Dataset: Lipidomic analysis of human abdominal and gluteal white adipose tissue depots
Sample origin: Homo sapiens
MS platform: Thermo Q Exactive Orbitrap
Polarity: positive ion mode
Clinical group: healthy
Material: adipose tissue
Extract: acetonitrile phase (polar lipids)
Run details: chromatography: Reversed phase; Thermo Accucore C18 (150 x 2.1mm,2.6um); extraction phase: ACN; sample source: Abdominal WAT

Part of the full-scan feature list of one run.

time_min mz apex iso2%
0.89 713.4227 1.8e6 -
0.89 273.1675 1.2e6 -
0.89 324.2537 8.6e5 -
0.89 262.2189 8.5e5 -
0.93 451.1654 6.3e6 -
0.93 494.3482 3.2e6 -
0.93 468.1921 1.9e6 -
0.93 424.3063 1.3e6 -
0.93 299.1105 7.4e5 -
0.98 498.8044 3.1e6 -
0.98 388.2851 2.6e6 -
0.98 290.2502 1.8e6 -
0.98 261.1103 1.2e6 -
0.98 882.5693 9.2e5 17
0.98 380.2801 8.0e5 -
1.02 462.3585 4.9e7 -
1.02 262.2380 3.0e7 -
1.02 441.7885 5.3e6 -
1.02 260.2588 3.6e6 -
1.02 478.3535 3.0e6 -
1.02 464.3637 2.5e6 -
1.02 419.7754 2.0e6 -
1.02 387.1806 1.5e6 -
1.02 362.7592 1.3e6 -
1.02 267.1957 7.6e5 -
1.07 376.2597 6.8e6 -
1.07 327.0082 2.3e6 -
1.07 329.0053 2.1e6 -
1.07 318.1915 1.6e6 -
1.07 453.2604 8.8e5 -
1.07 301.1649 6.7e5 -
1.07 255.1958 6.6e5 -
1.11 274.2743 3.9e8 1
1.11 460.2698 1.2e8 5
1.11 415.2120 1.1e8 4
1.11 432.2387 7.7e7 4
1.11 286.1440 1.4e7 -
1.11 459.2475 1.3e7 -
1.11 318.3005 1.1e7 -
1.11 437.1939 1.0e7 -
